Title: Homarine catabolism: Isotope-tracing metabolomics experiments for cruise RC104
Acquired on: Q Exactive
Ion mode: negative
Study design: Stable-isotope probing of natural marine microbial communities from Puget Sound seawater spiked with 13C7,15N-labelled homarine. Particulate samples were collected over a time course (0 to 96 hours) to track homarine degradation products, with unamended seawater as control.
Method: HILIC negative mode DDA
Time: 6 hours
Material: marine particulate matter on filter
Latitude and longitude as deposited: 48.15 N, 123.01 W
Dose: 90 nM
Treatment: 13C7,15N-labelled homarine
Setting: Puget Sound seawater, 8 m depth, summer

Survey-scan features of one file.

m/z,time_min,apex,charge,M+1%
212.0173,20.39,2.9e4,-,-
474.0351,20.39,2.5e4,-,-
200.9530,20.39,1.3e4,-,-
190.0807,20.39,1.3e4,-,-
232.9237,20.41,1.6e4,-,-
192.9753,20.44,1.6e4,-,-
121.9541,20.44,1.4e4,-,-
214.0805,20.46,1.1e5,-,-
61.0167,20.46,6.6e4,-,-
153.0658,20.48,1.8e4,-,-
84.0441,20.48,1.7e4,-,-
274.9088,20.48,1.7e4,-,-
139.0614,20.48,1.4e4,-,-
66.0084,20.50,9.6e4,-,-
126.0185,20.50,2.4e4,-,-
96.0316,20.50,1.6e4,-,-
217.0724,20.50,1.6e4,-,-
273.9249,20.50,1.4e4,-,-
93.0274,20.50,1.4e4,-,-
229.0840,20.50,1.3e4,-,-
164.0649,20.53,1.9e4,-,-
112.0503,20.53,1.8e4,-,-
264.9427,20.53,1.4e4,-,-
154.9712,20.53,1.3e4,-,-
190.0614,20.53,1.3e4,-,-
168.0768,20.55,1.9e4,-,-
108.0271,20.55,1.2e4,-,-
61.1149,20.57,8.0e4,-,-
157.0107,20.57,2.1e4,-,-
103.9976,20.57,1.5e4,-,-
94.0033,20.59,4.4e4,-,-
61.0142,20.59,1.7e4,-,-
136.0140,20.59,1.6e4,-,-
61.0141,20.59,1.5e4,-,-
226.0728,20.59,1.3e4,-,-
272.9240,20.61,4.3e4,-,-
171.1381,20.61,1.7e4,-,-
256.9463,20.63,4.9e4,-,-
184.0066,20.63,2.2e4,-,-
257.9208,20.63,1.7e4,-,-
232.9643,20.65,1.4e4,-,-
164.9384,20.69,1.6e4,-,-
203.9283,20.71,2.0e4,-,-
265.9097,20.71,1.4e4,-,-
255.0996,20.74,1.4e4,-,-
245.9134,20.76,1.6e4,-,-
102.9874,20.76,1.3e4,-,-
92.0129,20.76,1.3e4,-,-
102.0184,20.76,1.2e4,-,-
188.0933,20.78,1.5e4,-,-
243.0996,20.78,1.5e4,-,-
149.0822,20.78,1.2e4,-,-
162.9590,20.80,1.1e5,-,-
166.9564,20.80,5.7e4,-,-
136.9389,20.80,5.5e4,-,-
98.9546,20.80,5.1e4,-,-
176.9317,20.80,2.1e4,-,-
157.0108,20.80,1.7e4,-,-
192.0771,20.80,1.5e4,-,-
237.1239,20.80,1.3e4,-,-
199.1695,20.80,1.3e4,-,-
132.8667,20.80,1.2e4,-,-
61.0165,20.82,8.6e4,-,-
211.9114,20.82,3.0e4,-,-
84.0441,20.82,2.2e4,-,-
212.2364,20.82,2.1e4,-,-
167.0564,20.82,1.7e4,-,-
121.0588,20.82,1.6e4,-,-
226.0727,20.82,1.3e4,-,-
206.1623,20.82,1.3e4,-,-
211.2789,20.84,4.3e4,-,-
164.0568,20.86,1.4e4,-,-
257.9208,20.86,1.3e4,-,-
212.9496,20.89,1.9e4,-,-
165.0407,20.89,1.2e4,-,-
61.1149,20.91,8.8e4,-,-
340.9162,20.91,1.4e4,-,-
103.0136,20.91,1.3e4,-,-
155.0353,20.91,1.3e4,-,-
171.1381,20.93,1.8e4,-,-
219.0882,20.93,1.6e4,-,-
232.9240,20.93,1.6e4,-,-
244.9249,20.93,1.3e4,-,-
220.0833,20.95,1.3e4,-,-
61.0361,20.98,3.3e4,-,-
112.9980,20.98,1.3e4,-,-
61.0168,21.02,7.0e4,-,-
76.9867,21.02,6.8e4,-,-
85.0030,21.02,1.8e4,-,-
154.9712,21.02,1.4e4,-,-
127.0137,21.02,1.3e4,-,-
146.0964,21.04,1.8e4,-,-
190.9178,21.04,1.7e4,-,-
212.1229,21.04,1.4e4,-,-
61.0364,21.06,2.3e4,-,-
157.0105,21.06,2.0e4,-,-
256.2360,21.06,1.9e4,-,-
232.9555,21.06,1.6e4,-,-
270.0654,21.06,1.3e4,-,-
116.0191,21.06,1.3e4,-,-
192.9754,21.06,1.2e4,-,-
136.9390,21.08,1.0e5,-,-
89.0231,21.08,9.1e4,-,-
246.9294,21.08,6.3e4,-,-
142.9620,21.08,5.8e4,-,-
141.9652,21.08,5.7e4,-,-
78.9175,21.08,5.4e4,-,-
222.9143,21.08,4.3e4,-,-
212.0173,21.08,3.7e4,-,-
182.9548,21.08,3.1e4,-,-
114.9850,21.08,2.7e4,-,-
61.0141,21.08,2.6e4,-,-
241.9228,21.08,1.4e4,-,-
146.0462,21.08,1.4e4,-,-
178.0724,21.08,1.3e4,-,-
164.9384,21.08,1.2e4,-,-
61.1149,21.10,8.5e4,-,-
102.0183,21.10,1.5e4,-,-
167.0565,21.13,2.3e4,-,-
61.0092,21.13,1.4e4,-,-
216.0763,21.13,1.3e4,-,-
142.0399,21.15,3.3e4,-,-
124.0585,21.15,1.7e4,-,-
96.0316,21.15,1.3e4,-,-
293.1757,21.17,1.4e4,-,-
265.9100,21.17,1.3e4,-,-
61.0260,21.17,1.2e4,-,-
211.2790,21.22,5.3e4,-,-
212.8741,21.22,5.3e4,-,-
211.7862,21.22,1.3e4,-,-
123.7149,21.22,1.2e4,-,-
237.1239,21.24,1.8e4,-,-
231.9674,21.24,1.2e4,-,-
61.0165,21.25,8.5e4,-,-
221.1540,21.25,1.4e4,-,-
157.0107,21.28,2.2e4,-,-
105.9346,21.28,1.4e4,-,-
264.9427,21.30,1.4e4,-,-
203.9283,21.30,1.3e4,-,-
147.0189,21.30,1.3e4,-,-
190.0613,21.32,2.0e4,-,-
88.0027,21.32,1.6e4,-,-
154.9712,21.32,1.3e4,-,-
232.9643,21.32,1.3e4,-,-
145.0396,21.32,1.3e4,-,-
96.0190,21.32,1.3e4,-,-
84.0190,21.34,5.1e4,-,-
199.0729,21.34,1.6e4,-,-
160.0699,21.34,1.5e4,-,-
83.0318,21.34,1.5e4,-,-
123.0663,21.34,1.5e4,-,-
274.9445,21.34,1.4e4,-,-
212.1308,21.36,3.3e4,-,-
230.1042,21.36,2.6e4,-,-
242.1043,21.36,1.4e4,-,-
107.0367,21.39,2.9e4,-,-
210.9734,21.39,1.8e4,-,-
212.0181,21.41,2.9e4,-,-
245.9134,21.41,2.0e4,-,-
211.0665,21.41,1.4e4,-,-
61.0359,21.43,3.8e4,-,-
322.9181,21.43,2.0e4,-,-
121.0031,21.43,1.5e4,-,-
121.0282,21.45,3.9e4,-,-
96.9960,21.45,1.3e4,-,-
244.9249,21.47,1.4e4,-,-
199.0619,21.49,2.5e4,-,-
157.0104,21.49,1.7e4,-,-
137.0709,21.49,1.6e4,-,-
167.0452,21.49,1.5e4,-,-
237.0889,21.49,1.5e4,-,-
108.0554,21.51,5.3e4,-,-
143.0815,21.51,1.7e4,-,-
230.9543,21.51,1.3e4,-,-
244.0835,21.51,1.3e4,-,-
131.0432,21.54,1.8e4,-,-
220.0834,21.54,1.7e4,-,-
92.0129,21.54,1.4e4,-,-
119.0238,21.56,8.5e4,-,-
115.0289,21.56,2.4e4,-,-
116.9583,21.56,2.1e4,-,-
221.0674,21.56,1.6e4,-,-
255.0996,21.56,1.5e4,-,-
227.0572,21.56,1.3e4,-,-
199.1695,21.56,1.3e4,-,-
218.1043,21.56,1.3e4,-,-
156.0556,21.58,3.1e4,-,-
154.9800,21.58,1.9e4,-,-
196.0621,21.58,1.8e4,-,-
61.0037,21.58,1.8e4,-,-
194.0563,21.58,1.8e4,-,-
133.9435,21.58,1.7e4,-,-
248.9651,21.58,1.7e4,-,-
116.0191,21.58,1.7e4,-,-
108.0271,21.58,1.4e4,-,-
124.0585,21.58,1.3e4,-,-
192.9753,21.58,1.2e4,-,-
61.0167,21.60,6.1e4,-,-
109.0030,21.60,2.2e4,-,-
157.0106,21.60,1.9e4,-,-
151.0695,21.60,1.3e4,-,-
156.9073,21.63,2.8e4,-,-
149.0710,21.63,2.0e4,-,-
158.0543,21.63,1.8e4,-,-
245.9135,21.63,1.8e4,-,-
200.9530,21.63,1.8e4,-,-
243.0995,21.63,1.8e4,-,-
164.0567,21.63,1.7e4,-,-
134.0542,21.63,1.6e4,-,-
211.0731,21.63,1.4e4,-,-
144.0192,21.63,1.4e4,-,-
178.0725,21.63,1.4e4,-,-
136.9783,21.63,1.4e4,-,-
172.0700,21.63,1.3e4,-,-
229.0839,21.63,1.3e4,-,-
136.9389,21.65,1.8e4,-,-
61.1149,21.67,9.1e4,-,-
211.2791,21.67,4.1e4,-,-
72.0078,21.67,2.5e4,-,-
106.0478,21.67,1.8e4,-,-
220.9440,21.67,1.6e4,-,-
93.0274,21.67,1.6e4,-,-
105.9347,21.67,1.3e4,-,-
154.9712,21.69,1.3e4,-,-
61.0168,21.71,8.7e4,-,-
114.0548,21.75,1.3e4,-,-
61.1149,21.78,6.5e4,-,-
71.0125,21.78,1.4e4,-,-
61.0009,21.80,8.4e4,-,-
188.0569,21.80,3.5e4,-,-
124.0392,21.80,1.8e4,-,-
192.0771,21.80,1.6e4,-,-
149.0709,21.80,1.4e4,-,-
181.0721,21.80,1.3e4,-,-
180.0405,21.80,1.2e4,-,-
61.0361,21.82,2.8e4,-,-
254.9124,21.82,1.2e4,-,-
235.1208,21.82,1.2e4,-,-
61.0255,21.85,1.8e4,-,-
154.9712,21.87,1.5e4,-,-
293.1758,21.89,1.3e4,-,-
107.0367,21.91,3.9e4,-,-
155.0353,21.91,2.1e4,-,-
102.0183,21.91,2.0e4,-,-
221.0674,21.91,1.9e4,-,-
112.0027,21.91,1.4e4,-,-
92.9660,21.91,1.2e4,-,-
256.2359,21.91,1.2e4,-,-
241.9228,21.93,1.9e4,-,-
227.0573,21.93,1.4e4,-,-
211.0619,21.93,1.4e4,-,-
108.0271,21.93,1.3e4,-,-
152.0819,21.95,1.8e4,-,-
83.9928,21.95,1.3e4,-,-
103.0288,21.97,1.7e4,-,-
222.9142,21.97,1.4e4,-,-
280.9052,22.00,1.9e4,-,-
194.9604,22.00,1.3e4,-,-
230.9541,22.00,1.3e4,-,-
107.0367,22.05,3.2e4,-,-
121.0281,22.05,3.0e4,-,-
203.9282,22.05,2.5e4,-,-
232.9236,22.05,1.8e4,-,-
137.0708,22.07,1.8e4,-,-
274.9091,22.07,1.7e4,-,-
181.0721,22.07,1.4e4,-,-
340.9161,22.07,1.3e4,-,-
105.9346,22.09,1.8e4,-,-
255.0996,22.09,1.6e4,-,-
235.1208,22.11,1.7e4,-,-
107.0601,22.11,1.6e4,-,-
248.9650,22.11,1.6e4,-,-
164.9384,22.11,1.3e4,-,-
61.0167,22.13,7.7e4,-,-
245.9133,22.13,1.7e4,-,-
142.0610,22.13,1.2e4,-,-
262.4132,22.15,1.3e4,-,-
274.9215,22.17,1.6e4,-,-
123.9008,22.17,1.4e4,-,-
132.0295,22.19,1.4e4,-,-
284.2672,22.19,1.3e4,-,-
61.1148,22.22,8.0e4,-,-
258.9438,22.22,2.5e4,-,-
61.0364,22.22,2.0e4,-,-
226.0727,22.22,1.9e4,-,-
66.0165,22.22,1.5e4,-,-
112.9979,22.22,1.3e4,-,-
61.0359,22.27,3.4e4,-,-
211.9116,22.27,2.1e4,-,-
100.9979,22.27,1.3e4,-,-
214.0801,22.29,1.1e5,-,-
61.0167,22.29,7.0e4,-,-
212.0181,22.29,3.1e4,-,-
61.0255,22.29,1.8e4,-,-
61.0003,22.31,8.4e4,-,-
193.0723,22.31,4.3e4,-,-
109.0758,22.31,1.8e4,-,-
270.0654,22.31,1.5e4,-,-
172.0700,22.31,1.3e4,-,-
241.0838,22.33,1.3e4,-,-
163.0503,22.33,1.2e4,-,-
158.0713,22.35,2.1e4,-,-
246.9294,22.35,1.4e4,-,-
261.9129,22.37,1.4e4,-,-
188.0932,22.37,1.4e4,-,-
126.0660,22.37,1.3e4,-,-
134.0541,22.37,1.3e4,-,-
211.2785,22.39,3.8e4,-,-
212.1323,22.39,2.7e4,-,-
157.0106,22.39,2.0e4,-,-
192.9754,22.39,1.8e4,-,-
220.9440,22.39,1.7e4,-,-
265.9097,22.39,1.4e4,-,-
264.9427,22.39,1.3e4,-,-
212.3615,22.39,1.3e4,-,-
190.9178,22.39,1.2e4,-,-
61.1150,22.41,8.9e4,-,-
212.8743,22.41,3.9e4,-,-
232.9556,22.41,1.4e4,-,-
214.0809,22.44,1.1e5,-,-
146.0462,22.44,1.8e4,-,-
235.1208,22.44,1.6e4,-,-
176.0648,22.44,1.6e4,-,-
108.0320,22.44,1.3e4,-,-
206.0678,22.44,1.3e4,-,-
114.0547,22.44,1.2e4,-,-
257.9471,22.46,2.0e4,-,-
157.0106,22.46,1.6e4,-,-
232.9642,22.46,1.5e4,-,-
171.1381,22.46,1.3e4,-,-
61.0360,22.48,3.4e4,-,-
119.0476,22.48,1.7e4,-,-
123.0663,22.48,1.7e4,-,-
147.0188,22.48,1.5e4,-,-
115.0055,22.48,1.4e4,-,-
212.0252,22.48,1.3e4,-,-
69.0162,22.48,1.3e4,-,-
61.0166,22.52,6.7e4,-,-
288.9576,22.52,1.8e4,-,-
263.9114,22.55,1.5e4,-,-
158.0543,22.55,1.3e4,-,-
232.9238,22.57,2.3e4,-,-
61.0020,22.57,1.5e4,-,-
74.0234,22.59,9.1e4,-,-
181.0721,22.59,1.9e4,-,-
229.0839,22.59,1.6e4,-,-
83.0318,22.59,1.5e4,-,-
82.0478,22.59,1.4e4,-,-
100.9979,22.59,1.4e4,-,-
107.0601,22.59,1.4e4,-,-
123.6888,22.59,1.2e4,-,-
61.1150,22.61,8.7e4,-,-
106.0478,22.61,2.3e4,-,-
293.1757,22.61,1.4e4,-,-
206.1623,22.61,1.4e4,-,-
221.0673,22.61,1.3e4,-,-
222.9141,22.61,1.3e4,-,-
241.9227,22.63,1.4e4,-,-
61.0258,22.65,1.9e4,-,-
126.0548,22.65,1.2e4,-,-
61.0168,22.67,9.9e4,-,-
212.2368,22.67,2.3e4,-,-
212.9494,22.67,1.3e4,-,-
274.9090,22.70,2.3e4,-,-
119.0431,22.70,1.9e4,-,-
255.0996,22.70,1.7e4,-,-
149.0822,22.70,1.4e4,-,-
194.9603,22.70,1.2e4,-,-
226.0726,22.72,2.3e4,-,-
106.0474,22.72,1.7e4,-,-
209.0673,22.72,1.4e4,-,-
112.9979,22.72,1.3e4,-,-
93.0163,22.74,2.1e4,-,-
146.0964,22.74,1.9e4,-,-
322.9180,22.74,1.9e4,-,-
61.1149,22.76,8.6e4,-,-
211.2783,22.76,3.8e4,-,-
199.1695,22.76,1.8e4,-,-
61.0049,22.76,1.4e4,-,-
132.0301,22.78,1.3e4,-,-
174.9401,22.80,1.5e4,-,-
245.9134,22.80,1.5e4,-,-
173.9767,22.82,3.4e4,-,-
106.0476,22.82,2.0e4,-,-
264.9426,22.82,1.9e4,-,-
102.9873,22.82,1.5e4,-,-
192.9753,22.82,1.5e4,-,-
61.0008,22.85,9.2e4,-,-
134.9845,22.85,2.0e4,-,-
164.9384,22.85,1.9e4,-,-
61.0256,22.85,1.6e4,-,-
123.7120,22.85,1.3e4,-,-
212.1324,22.87,3.0e4,-,-
117.0908,22.87,1.3e4,-,-
61.1149,22.91,1.0e5,-,-
211.2788,22.91,4.3e4,-,-
261.9128,22.91,1.4e4,-,-
151.0695,22.91,1.3e4,-,-
212.2382,22.91,1.2e4,-,-
193.9723,22.94,2.2e4,-,-
